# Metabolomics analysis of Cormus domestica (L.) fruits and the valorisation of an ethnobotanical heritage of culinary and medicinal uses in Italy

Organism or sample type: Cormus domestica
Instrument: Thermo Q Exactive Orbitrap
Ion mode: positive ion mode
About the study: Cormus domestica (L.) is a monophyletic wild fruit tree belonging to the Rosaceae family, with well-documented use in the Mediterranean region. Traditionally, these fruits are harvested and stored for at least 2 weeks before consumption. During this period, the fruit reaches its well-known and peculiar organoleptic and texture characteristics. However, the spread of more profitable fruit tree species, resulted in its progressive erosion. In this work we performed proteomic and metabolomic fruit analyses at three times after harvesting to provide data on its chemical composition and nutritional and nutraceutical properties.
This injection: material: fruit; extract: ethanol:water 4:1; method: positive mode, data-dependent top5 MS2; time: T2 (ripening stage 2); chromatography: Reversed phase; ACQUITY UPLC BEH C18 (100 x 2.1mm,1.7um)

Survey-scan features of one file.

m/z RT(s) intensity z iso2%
70.3470 333 6.5e5 - -
599.1970 334 2.5e6 1 -
621.1789 334 8.7e5 - -
194.1177 334 8.3e5 - -
359.1676 334 7.7e5 - -
153.1272 335 3.6e6 - -
325.1256 335 1.3e6 - -
129.0909 335 1.2e6 - -
315.1800 335 8.6e5 - -
383.1674 335 7.9e5 - -
285.1680 335 7.7e5 - -
557.1049 335 6.6e5 - -
271.1515 336 2.3e6 - -
211.0937 336 2.0e6 - -
249.1096 336 1.9e6 - -
343.1726 336 1.4e6 - -
235.0939 336 9.7e5 - -
305.1358 336 7.8e5 - -
415.1937 336 2.9e6 1 -
281.1722 336 1.8e6 - -
257.1721 336 1.5e6 - -
162.9915 336 1.2e6 - -
381.1179 336 9.0e5 - -
231.1589 336 7.0e5 - -
435.1284 337 2.6e6 - -
273.0756 337 2.3e6 - -
339.7674 337 1.5e6 - -
332.2582 337 9.0e5 - -
357.1309 337 6.6e5 - -
295.1516 338 6.4e6 - -
341.1570 338 5.4e6 1 -
193.1223 338 2.6e6 - -
277.1409 338 1.7e6 - -
331.1727 338 1.7e6 - -
336.2015 338 1.1e6 - -
437.1442 338 1.0e6 - -
364.2326 338 9.6e5 - -
271.0852 338 9.2e5 - -
241.1433 338 8.0e5 - -
151.1116 339 5.1e6 1 -
111.0803 339 2.8e6 - -
133.1010 339 1.9e6 - -
93.0698 339 1.7e6 - -
211.1324 339 1.4e6 - -
255.1588 339 1.4e6 - -
207.1590 339 1.3e6 - -
482.2594 339 8.9e5 - -
174.1488 339 7.1e5 - -
229.0746 340 4.6e6 - -
487.2148 340 2.9e6 1 -
511.1693 340 2.9e6 - -
405.3146 340 2.4e6 2 -
324.2016 340 2.4e6 - -
253.0411 340 2.1e6 - -
416.3055 340 1.9e6 2 -
245.0470 340 1.8e6 - -
265.1640 340 1.8e6 - -
465.1731 340 1.5e6 - -
480.1286 340 1.1e6 - -
255.0380 340 9.9e5 - -
261.1097 340 6.8e5 - -
83.0854 340 3.2e6 - -
143.0337 340 2.2e6 - -
352.2328 340 2.2e6 - -
325.1129 340 2.1e6 - -
85.0647 340 7.2e5 - -
265.1522 341 6.3e6 - -
243.1702 341 4.1e6 - -
507.2046 341 3.4e6 - -
502.2491 341 1.7e6 - -
299.1466 341 1.1e6 - -
345.1308 341 9.9e5 - -
309.1907 342 6.8e6 1 -
129.1272 342 6.4e6 - -
111.1167 342 5.9e6 - -
147.1378 342 4.7e6 - -
255.0988 342 2.9e6 - -
488.2699 342 2.2e6 - -
173.1535 342 2.0e6 - -
143.1066 342 1.4e6 - -
555.1958 342 1.4e6 - -
509.1988 342 1.1e6 - -
524.1548 342 7.9e5 - -
231.1590 343 6.6e6 - -
229.1408 343 5.2e6 - -
213.1457 343 3.6e6 1 -
410.2384 343 2.3e6 - -
257.1722 343 1.3e6 - -
195.1378 343 1.1e6 - -
427.1573 343 1.0e6 - -
467.1525 343 9.0e5 - -
279.1568 343 8.9e5 - -
191.1640 343 7.5e5 - -
292.2270 344 3.6e6 - -
443.2250 344 2.0e6 - -
385.1831 344 1.0e6 - -
341.1933 344 9.7e5 - -
371.1675 344 5.4e6 - -
249.1096 344 2.7e6 - -
227.1276 344 2.4e6 - -
435.0920 344 1.2e6 - -
636.4308 344 9.7e5 - -
325.1621 344 9.5e5 - -
457.0740 344 9.0e5 - -
366.2124 344 8.0e5 - -
272.1855 344 7.4e5 - -
419.0947 345 4.2e6 1 -
147.0439 345 3.2e6 - -
131.0338 345 2.4e6 - -
318.2274 345 2.3e6 1 -
143.0337 345 2.0e6 - -
267.1202 345 1.9e6 - -
179.0702 345 1.8e6 - -
414.1393 345 1.8e6 - -
235.0599 345 1.5e6 - -
215.0550 345 1.4e6 - -
373.3173 345 1.4e6 - -
233.0657 345 6.7e5 - -
545.1991 346 3.8e6 - -
187.1328 346 2.2e6 - -
221.1173 346 1.7e6 - -
163.0752 346 1.6e6 - -
173.1171 346 1.4e6 - -
103.0753 346 1.1e6 - -
177.0910 346 9.5e5 - -
283.1151 346 6.9e5 - -
360.2556 347 6.3e6 2 -
155.1065 347 3.9e6 - -
262.2012 347 3.3e6 - -
697.5221 347 3.0e6 1 -
99.0804 347 2.4e6 - -
627.2411 347 1.4e6 - -
197.0781 347 1.3e6 - -
719.5040 347 1.1e6 - -
297.1675 347 1.0e6 - -
342.2639 347 9.0e5 - -
401.2145 348 4.6e6 - -
241.1044 348 3.8e6 - -
219.1226 348 1.7e6 - -
350.2175 348 1.4e6 - -
379.2324 348 1.4e6 - -
199.1691 348 1.2e6 - -
201.1122 348 8.4e5 - -
173.0813 348 7.4e5 - -
217.1797 348 6.9e5 - -
171.1378 348 4.2e6 - -
512.2700 348 3.8e6 1 -
323.1464 348 2.1e6 - -
495.2433 348 9.6e5 - -
461.1440 348 7.6e5 - -
233.1146 349 1.6e6 - -
267.1567 349 1.2e6 - -
265.1046 349 7.4e5 - -
228.1594 349 7.1e5 - -
101.0960 349 7.1e5 - -
134.9963 350 5.1e6 - -
417.1178 350 5.1e6 1 -
253.1045 350 3.8e6 - -
167.1041 350 2.1e6 - -
439.0998 350 1.4e6 - -
162.9915 350 1.3e6 - -
409.1831 350 1.0e6 - -
324.2016 350 9.3e5 - -
276.1806 350 8.5e5 - -
243.1226 350 7.6e5 - -
248.1492 350 7.4e5 - -
281.1722 351 4.4e6 - -
273.1671 351 3.9e6 1 -
237.1458 351 1.7e6 - -
321.1308 351 1.2e6 - -
251.1851 351 1.2e6 - -
411.1988 351 9.7e5 - -
309.1673 351 9.0e5 - -
180.1592 351 6.9e5 - -
313.1621 352 6.3e6 1 -
471.0895 352 4.3e6 1 -
107.0702 352 1.6e6 - -
299.1829 352 1.5e6 - -
208.1906 352 1.2e6 - -
259.1903 352 9.0e5 - -
353.1933 352 6.4e5 - -
449.1064 353 5.3e6 1 -
177.0545 353 2.7e6 - -
216.1593 353 2.5e6 - -
114.0912 353 1.9e6 - -
131.0338 353 1.7e6 - -
209.0809 353 1.7e6 - -
471.2202 353 8.6e5 - -
287.0548 353 7.0e5 - -
611.4854 353 5.3e6 1 -
583.4542 353 3.3e6 1 -
604.3831 353 1.8e6 1 -
294.7088 353 1.6e6 - -
310.6770 353 1.6e6 - -
314.6739 353 1.4e6 - -
302.6909 354 5.2e6 2 -
427.1573 354 1.3e6 - -
451.1574 354 1.1e6 - -
207.0988 354 9.2e5 - -
295.1516 355 5.5e6 - -
